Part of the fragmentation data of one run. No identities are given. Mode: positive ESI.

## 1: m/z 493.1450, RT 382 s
149.0246 [2%]
189.0554 [4%]
207.0653 [10%]
207.0770 [4%]
229.0696 [10%]
265.1073 [100%]
265.1291 [3%]
266.1117 [11%]
352.9970 [5%]
411.0367 [3%]

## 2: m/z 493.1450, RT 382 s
149.0240 [2%]
189.0594 [3%]
207.0659 [11%]
229.0730 [4%]
265.1086 [100%]
266.1126 [9%]
352.9988 [5%]
410.4202 [2%]
411.0459 [2%]

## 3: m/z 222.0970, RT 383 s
165.0747 [4%]
166.0770 [5%]
179.0858 [6%]
191.0747 [6%]
192.0848 [4%]
206.0985 [27%]
207.1049 [100%]
208.1001 [4%]
208.1078 [12%]
220.1153 [6%]

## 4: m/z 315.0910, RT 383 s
67.0570 [32%]
91.0601 [49%]
109.1012 [78%]
123.1164 [43%]
133.1018 [33%]
136.9320 [38%]
188.1080 [39%]
189.1548 [70%]
215.0891 [72%]
229.1872 [37%]
240.0855 [38%]
298.1212 [31%]
298.2441 [77%]
298.2582 [100%]

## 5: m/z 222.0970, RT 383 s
165.0689 [6%]
166.0794 [6%]
179.0870 [7%]
191.0755 [7%]
206.0985 [23%]
206.1102 [4%]
207.1041 [100%]
208.1109 [10%]
220.1135 [5%]

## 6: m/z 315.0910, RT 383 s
109.1037 [64%]
148.1184 [36%]
173.0527 [79%]
188.0709 [42%]
233.1148 [100%]
252.1622 [44%]
259.1089 [39%]
269.2188 [44%]
271.1983 [38%]
273.0938 [50%]
275.1684 [38%]
275.1804 [45%]
297.2363 [38%]
298.2599 [95%]

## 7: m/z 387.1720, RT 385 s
114.0952 [9%]
135.0116 [5%]
167.0384 [6%]
215.1151 [6%]
215.1227 [18%]
215.1324 [10%]
272.1518 [10%]
287.1521 [100%]
298.2517 [6%]
335.2019 [5%]
342.2054 [12%]
347.2161 [7%]
347.2408 [12%]
352.1582 [5%]

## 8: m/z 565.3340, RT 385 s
132.0757 [62%]
187.0027 [84%]
259.0750 [97%]
291.1410 [65%]
345.2639 [65%]
364.2284 [78%]
389.1468 [65%]
395.1037 [73%]
407.2234 [70%]
430.1227 [86%]
431.2887 [70%]
433.3542 [84%]
453.9829 [95%]
509.3494 [100%]

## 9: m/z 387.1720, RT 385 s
123.0807 [12%]
150.0707 [9%]
215.1177 [13%]
216.1290 [9%]
239.1153 [9%]
261.1579 [10%]
283.0839 [24%]
283.0994 [11%]
287.1481 [100%]
287.1606 [31%]
305.1072 [10%]
305.8861 [9%]
347.1108 [11%]
347.2226 [22%]

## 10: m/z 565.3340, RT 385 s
99.9917 [92%]
137.0588 [62%]
140.0764 [72%]
140.1088 [100%]
196.0964 [75%]
227.1308 [45%]
304.1763 [45%]
315.1418 [51%]
322.9954 [51%]
333.2065 [43%]
342.1269 [92%]
443.0924 [47%]
447.1459 [51%]
549.1640 [47%]

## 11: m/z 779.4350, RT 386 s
133.0900 [3%]
391.2267 [5%]
449.4086 [3%]
473.1784 [3%]
618.0454 [4%]
698.9276 [4%]
723.1263 [3%]
733.3429 [3%]
737.3521 [5%]
739.0727 [4%]
758.4094 [3%]
771.2916 [4%]
771.3373 [3%]
779.4426 [100%]

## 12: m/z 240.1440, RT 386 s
182.1077 [14%]
183.1137 [12%]
196.1115 [19%]
197.1353 [14%]
210.1281 [100%]
211.1328 [27%]
211.1481 [11%]
222.1429 [15%]
224.1436 [21%]
224.1516 [17%]
225.0814 [15%]
225.1476 [30%]
225.1602 [39%]
226.1557 [22%]

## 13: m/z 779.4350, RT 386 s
418.1366 [3%]
497.0927 [2%]
510.2695 [3%]
596.8212 [3%]
615.6230 [5%]
617.1920 [3%]
674.7823 [8%]
685.7772 [4%]
705.3596 [5%]
711.9523 [3%]
717.1925 [4%]
742.1888 [3%]
775.9616 [4%]
779.4407 [100%]

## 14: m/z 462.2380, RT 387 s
100.0820 [40%]
139.0856 [51%]
171.0608 [61%]
181.1196 [34%]
256.1550 [61%]
276.7220 [33%]
297.1915 [43%]
326.2806 [39%]
331.0477 [36%]
340.1404 [51%]
361.9594 [100%]
390.2137 [43%]
399.2060 [66%]
444.3385 [88%]

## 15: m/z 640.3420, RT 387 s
216.9366 [67%]
225.0808 [72%]
272.1525 [77%]
278.1986 [81%]
372.2010 [70%]
388.2377 [70%]
432.9659 [67%]
448.2748 [81%]
458.2068 [100%]
527.9222 [67%]
566.4022 [67%]
577.2936 [86%]
623.4031 [72%]
631.8245 [81%]

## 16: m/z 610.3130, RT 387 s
169.0669 [69%]
193.1198 [69%]
231.1450 [67%]
267.1544 [82%]
302.0963 [67%]
320.0571 [100%]
331.0246 [85%]
337.1035 [69%]
349.0317 [79%]
382.8646 [72%]
401.9753 [95%]
407.1753 [67%]
413.2301 [69%]
461.2551 [77%]

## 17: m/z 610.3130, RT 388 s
122.0599 [50%]
140.0711 [58%]
187.1201 [50%]
231.1270 [80%]
350.1544 [64%]
370.9005 [70%]
418.0022 [56%]
448.2371 [88%]
510.2412 [76%]
522.3151 [100%]
593.2911 [84%]
593.4443 [54%]
601.6279 [68%]
603.2858 [52%]

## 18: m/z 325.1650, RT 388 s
113.0174 [16%]
169.0692 [9%]
197.0727 [5%]
197.0832 [5%]
210.1378 [5%]
211.0906 [98%]
211.1002 [29%]
212.0914 [5%]
212.1084 [9%]
243.1176 [100%]
244.1181 [14%]
293.1744 [7%]
307.2338 [5%]
308.1670 [5%]

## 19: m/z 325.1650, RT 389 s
105.0357 [7%]
109.0334 [6%]
113.0170 [16%]
197.0762 [10%]
211.0908 [100%]
212.1023 [6%]
239.0970 [8%]
243.1145 [50%]
243.1256 [19%]
243.1605 [6%]
244.1345 [9%]
262.1836 [5%]
266.1604 [16%]
293.1692 [8%]

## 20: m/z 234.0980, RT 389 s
91.0542 [17%]
106.9742 [10%]
116.0455 [9%]
120.0449 [17%]
125.0397 [12%]
127.0543 [8%]
128.0638 [23%]
129.0701 [83%]
130.0766 [16%]
134.0414 [8%]
153.0344 [8%]
154.0630 [18%]
156.0809 [100%]
219.1031 [13%]

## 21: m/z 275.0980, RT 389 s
91.0525 [33%]
91.0576 [13%]
105.0355 [100%]
107.0500 [9%]
111.0777 [10%]
129.0769 [12%]
137.0641 [13%]
141.0735 [10%]
143.0864 [13%]
155.0880 [34%]
186.0220 [11%]
201.1284 [20%]
211.1083 [14%]
233.1657 [14%]

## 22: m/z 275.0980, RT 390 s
91.0551 [59%]
105.0339 [100%]
105.0415 [22%]
111.0784 [22%]
111.0859 [27%]
141.0689 [17%]
141.0772 [18%]
143.0870 [20%]
167.0921 [25%]
168.0983 [18%]
178.0778 [17%]
183.1199 [17%]
201.1341 [20%]
211.1138 [44%]

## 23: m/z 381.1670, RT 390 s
81.0766 [38%]
83.0886 [41%]
150.0774 [100%]
179.0775 [31%]
211.0996 [44%]
213.0920 [38%]
226.2093 [73%]
238.1677 [33%]
246.1448 [58%]
247.1185 [40%]
247.1307 [54%]
247.1398 [42%]
295.1174 [31%]
363.2698 [42%]

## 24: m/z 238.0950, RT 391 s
121.1044 [22%]
152.0540 [33%]
163.0642 [32%]
176.1040 [23%]
176.1146 [24%]
178.0758 [75%]
181.0927 [43%]
182.0684 [28%]
194.1021 [74%]
206.0984 [43%]
206.1056 [100%]
220.1150 [67%]
222.1307 [48%]
223.1043 [79%]

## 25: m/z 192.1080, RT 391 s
65.0368 [4%]
66.0159 [3%]
66.0218 [3%]
68.9853 [3%]
91.0538 [57%]
91.0601 [33%]
92.0551 [4%]
110.0075 [2%]
119.0502 [100%]
120.0499 [5%]
151.0547 [10%]
151.0634 [3%]
165.0837 [2%]
178.0901 [5%]

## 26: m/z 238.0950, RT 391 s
99.0221 [24%]
139.0791 [28%]
145.1061 [28%]
154.0704 [42%]
176.1082 [75%]
190.1266 [72%]
194.0952 [56%]
195.1185 [55%]
206.1015 [69%]
208.0771 [30%]
209.1177 [26%]
220.1148 [90%]
223.1025 [100%]
224.1090 [30%]

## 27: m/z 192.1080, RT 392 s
65.0404 [3%]
68.9790 [2%]
91.0551 [86%]
92.0608 [4%]
119.0496 [100%]
119.0850 [2%]
120.0521 [9%]
123.0461 [3%]
133.0747 [2%]
149.0885 [3%]
151.0544 [18%]
167.0774 [2%]
178.0862 [2%]

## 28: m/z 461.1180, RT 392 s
149.0297 [3%]
197.0410 [3%]
197.0505 [3%]
207.0618 [14%]
207.0710 [9%]
265.1075 [100%]
266.1039 [4%]
266.1147 [4%]
287.1458 [3%]
289.2269 [3%]
313.1883 [3%]
403.1023 [3%]
403.2404 [3%]
413.1965 [4%]

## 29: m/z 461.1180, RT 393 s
149.0281 [4%]
207.0665 [22%]
215.1005 [3%]
265.1066 [100%]
266.1116 [10%]
403.2271 [2%]
403.2491 [3%]

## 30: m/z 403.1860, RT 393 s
116.1055 [24%]
132.9566 [34%]
173.0120 [24%]
236.1408 [35%]
244.1687 [28%]
246.1573 [26%]
298.1306 [33%]
330.1483 [32%]
339.0870 [40%]
345.1669 [24%]
349.1727 [33%]
362.1960 [25%]
363.1705 [39%]
385.2020 [100%]

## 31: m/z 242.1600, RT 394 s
111.9950 [6%]
171.1104 [13%]
184.1160 [12%]
185.1210 [73%]
186.1320 [15%]
199.1400 [100%]
200.1410 [8%]
212.1201 [11%]
212.1433 [6%]
213.1588 [9%]
224.1173 [6%]
224.1475 [7%]
226.1604 [9%]
228.1058 [10%]

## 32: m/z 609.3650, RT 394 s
278.1935 [100%]
313.2359 [35%]
335.2448 [35%]
357.1344 [36%]
370.1526 [35%]
393.2246 [36%]
432.1904 [58%]
432.2314 [55%]
438.2660 [54%]
488.1107 [42%]
574.3958 [44%]
592.4455 [42%]
594.8756 [44%]
595.3105 [42%]

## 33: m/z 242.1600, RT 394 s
123.0855 [7%]
158.0966 [7%]
163.0856 [16%]
171.1023 [16%]
184.1141 [20%]
185.1159 [67%]
185.1253 [82%]
186.1278 [20%]
198.1302 [15%]
199.1366 [100%]
200.1412 [14%]
212.1484 [19%]
213.1535 [17%]
227.1731 [10%]

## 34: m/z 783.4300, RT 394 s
98.0655 [3%]
282.0403 [1%]
367.1253 [2%]
385.2260 [1%]
387.6878 [1%]
534.9667 [1%]
596.3555 [2%]
616.8146 [1%]
654.3138 [2%]
656.7774 [1%]
748.2645 [1%]
763.2487 [1%]
767.3470 [1%]
783.4370 [100%]

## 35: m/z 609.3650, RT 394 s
259.1206 [77%]
319.1943 [68%]
367.1411 [38%]
494.9767 [38%]
505.7737 [43%]
511.9581 [55%]
519.5438 [100%]
528.1246 [40%]
551.9177 [32%]
568.6747 [58%]
572.2913 [36%]
591.1685 [43%]
592.8361 [66%]
600.9504 [40%]

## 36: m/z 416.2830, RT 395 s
159.1168 [41%]
167.0802 [32%]
201.1635 [100%]
201.1772 [40%]
207.1501 [40%]
215.1507 [32%]
220.0478 [35%]
283.1643 [32%]
290.1655 [32%]
301.0482 [27%]
307.2245 [28%]
323.1544 [34%]
334.2427 [27%]
334.8383 [41%]

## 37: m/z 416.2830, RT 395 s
125.0271 [26%]
136.0583 [26%]
150.0369 [29%]
159.1132 [32%]
185.1436 [65%]
190.1339 [34%]
201.1631 [96%]
201.1749 [56%]
211.1516 [46%]
227.1782 [45%]
229.1579 [100%]
271.2066 [47%]
335.2377 [76%]
339.1563 [37%]

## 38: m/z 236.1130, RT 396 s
113.9415 [7%]
118.0770 [3%]
121.0672 [5%]
150.9669 [6%]
151.1137 [4%]
191.0832 [4%]
206.0945 [6%]
207.1078 [6%]
209.1186 [4%]
220.1131 [11%]
221.1122 [25%]
221.1232 [100%]
222.1144 [5%]
222.1266 [12%]

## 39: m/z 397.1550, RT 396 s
91.0559 [62%]
105.0391 [76%]
145.0988 [47%]
153.0539 [39%]
156.9751 [57%]
197.1814 [58%]
269.0744 [65%]
283.9966 [43%]
317.8632 [58%]
319.2445 [40%]
328.2295 [49%]
337.1996 [65%]
365.1820 [65%]
397.1535 [100%]

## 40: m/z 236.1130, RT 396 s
165.0821 [4%]
204.0914 [3%]
206.0995 [5%]
208.1080 [4%]
208.1200 [3%]
220.1109 [8%]
221.1210 [100%]
222.1264 [8%]

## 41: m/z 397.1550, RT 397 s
201.1535 [84%]
205.0997 [53%]
216.1195 [96%]
218.8621 [61%]
231.0257 [53%]
237.0781 [53%]
254.1031 [61%]
266.9814 [84%]
269.2083 [100%]
275.1814 [88%]
308.0294 [53%]
315.1778 [53%]
321.2000 [59%]
351.1798 [75%]

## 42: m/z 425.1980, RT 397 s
112.1091 [33%]
192.1413 [44%]
207.0736 [47%]
221.1255 [50%]
226.1989 [87%]
247.1106 [38%]
255.0677 [39%]
263.1017 [43%]
303.0970 [42%]
324.1964 [51%]
393.7755 [36%]
408.1284 [34%]
416.2792 [76%]
425.2038 [100%]

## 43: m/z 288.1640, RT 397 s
133.0651 [14%]
143.0961 [16%]
144.0954 [13%]
197.1370 [17%]
203.1101 [14%]
203.1311 [23%]
207.1354 [14%]
207.1463 [15%]
224.1514 [13%]
242.1970 [12%]
247.1372 [16%]
270.2161 [42%]
270.2266 [100%]
272.1663 [15%]

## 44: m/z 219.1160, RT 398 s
77.0392 [8%]
94.0616 [43%]
94.0690 [100%]
94.9848 [6%]
120.0460 [8%]
128.0624 [14%]
131.0821 [7%]
137.0696 [20%]
137.0807 [10%]
141.0197 [6%]
144.0647 [13%]
156.0849 [5%]
191.0822 [7%]
205.0731 [6%]

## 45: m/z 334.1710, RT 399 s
95.0843 [45%]
146.0639 [37%]
207.1449 [48%]
209.1299 [32%]
235.1668 [36%]
242.2051 [31%]
247.1464 [100%]
253.1434 [80%]
274.2273 [36%]
275.2000 [47%]
277.1789 [40%]
281.0553 [36%]
298.2430 [32%]
316.2697 [40%]

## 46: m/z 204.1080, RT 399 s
79.0544 [31%]
103.0522 [10%]
105.0331 [100%]
122.0597 [37%]
122.0662 [17%]
123.0635 [15%]
141.0785 [10%]
143.0661 [9%]
144.0831 [13%]
148.0354 [8%]
156.0948 [8%]
159.0684 [13%]
162.0510 [12%]
178.0741 [8%]

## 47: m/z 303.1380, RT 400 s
109.0433 [23%]
145.0678 [35%]
147.0582 [27%]
160.1214 [22%]
185.0865 [24%]
185.9132 [23%]
185.9849 [25%]
191.0781 [23%]
204.1006 [34%]
221.0936 [48%]
221.1770 [47%]
244.1314 [34%]
285.2451 [100%]
286.2548 [48%]

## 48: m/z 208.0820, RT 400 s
77.0417 [3%]
84.9607 [100%]
152.0627 [3%]
165.0704 [10%]
191.0712 [2%]
192.0852 [5%]
193.0881 [24%]
194.0883 [3%]
194.0983 [6%]
206.0993 [2%]

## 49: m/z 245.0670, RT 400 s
135.0877 [81%]
160.1163 [93%]
163.0867 [100%]
168.0829 [57%]
174.1209 [96%]
174.1277 [59%]
175.1413 [85%]
178.9598 [63%]
190.0772 [72%]
204.0737 [70%]
213.0702 [63%]
227.1107 [70%]
230.0985 [81%]
231.1117 [70%]

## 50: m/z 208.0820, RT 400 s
84.9599 [100%]
152.0643 [7%]
165.0643 [3%]
165.0723 [10%]
192.0814 [12%]
193.0841 [15%]
193.0920 [25%]
206.0951 [2%]

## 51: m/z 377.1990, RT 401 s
80.0670 [10%]
95.0897 [15%]
113.0165 [10%]
157.1139 [9%]
169.0434 [63%]
169.0561 [10%]
194.1418 [9%]
198.1204 [14%]
251.1231 [12%]
295.1498 [100%]
296.1449 [9%]
333.2090 [9%]
337.1257 [10%]
337.1397 [11%]

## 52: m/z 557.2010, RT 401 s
147.1093 [31%]
177.1104 [27%]
220.1546 [29%]
221.0885 [30%]
257.2104 [47%]
281.1060 [70%]
299.1034 [85%]
360.1736 [26%]
367.1386 [92%]
385.1432 [73%]
435.0393 [35%]
453.1808 [100%]
471.1973 [49%]
528.2839 [41%]

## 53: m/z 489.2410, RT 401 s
179.0800 [31%]
186.9728 [43%]
213.0025 [40%]
233.0737 [39%]
358.1520 [53%]
367.1345 [41%]
367.1426 [100%]
427.2400 [32%]
460.2412 [54%]
471.1711 [33%]
471.3253 [37%]
480.7659 [41%]
481.2704 [45%]
489.2364 [39%]

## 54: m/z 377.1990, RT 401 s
81.0750 [9%]
93.0711 [11%]
95.0849 [11%]
109.1023 [15%]
114.0194 [12%]
141.0514 [12%]
169.0451 [100%]
197.1180 [10%]
225.1099 [10%]
251.1260 [11%]
295.1500 [80%]
295.1648 [14%]
296.1589 [13%]
301.1979 [10%]

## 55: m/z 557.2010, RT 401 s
182.9124 [38%]
281.0955 [77%]
281.1075 [48%]
282.1107 [37%]
296.1547 [35%]
299.1247 [62%]
370.1654 [40%]
385.1235 [45%]
385.1442 [79%]
385.1626 [87%]
453.1654 [76%]
453.1875 [100%]
471.1845 [77%]
512.8465 [59%]

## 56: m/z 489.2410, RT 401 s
103.0773 [20%]
210.0966 [32%]
224.0836 [40%]
228.1383 [22%]
328.6754 [17%]
361.4148 [21%]
371.1922 [38%]
390.1656 [50%]
443.2326 [20%]
445.2384 [23%]
454.2629 [32%]
460.2444 [100%]
460.7422 [42%]
480.2677 [47%]

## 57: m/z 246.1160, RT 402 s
84.0659 [10%]
107.0937 [9%]
108.9999 [8%]
117.0409 [15%]
124.0872 [100%]
131.0691 [7%]
135.1127 [8%]
146.1017 [8%]
147.0211 [7%]
150.1040 [8%]
161.1225 [12%]
163.1316 [10%]
229.1017 [9%]
231.1082 [8%]

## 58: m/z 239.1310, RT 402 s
101.0321 [31%]
106.0298 [40%]
111.0625 [32%]
114.9510 [35%]
149.1029 [38%]
155.0473 [33%]
182.0961 [60%]
210.1267 [53%]
211.1352 [68%]
221.0487 [32%]
224.1421 [100%]
224.1563 [31%]
225.1220 [82%]
239.1274 [51%]

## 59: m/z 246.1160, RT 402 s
71.9189 [12%]
119.0919 [18%]
124.0872 [100%]
136.9391 [32%]
148.0838 [16%]
153.0634 [42%]
163.0546 [12%]
164.9734 [27%]
168.0795 [12%]
189.0644 [18%]
203.0779 [17%]
203.1141 [17%]
216.0888 [14%]
218.0803 [20%]

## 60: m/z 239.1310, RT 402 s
69.0691 [34%]
91.0537 [76%]
91.0583 [35%]
95.0927 [57%]
116.9269 [32%]
165.0738 [52%]
171.1028 [50%]
196.1157 [93%]
209.1156 [31%]
210.1292 [100%]
211.1313 [74%]
222.0536 [36%]
225.1569 [81%]
233.0962 [70%]

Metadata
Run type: blank
Title: CoverCrop RootExudates LCMS/MS DDA
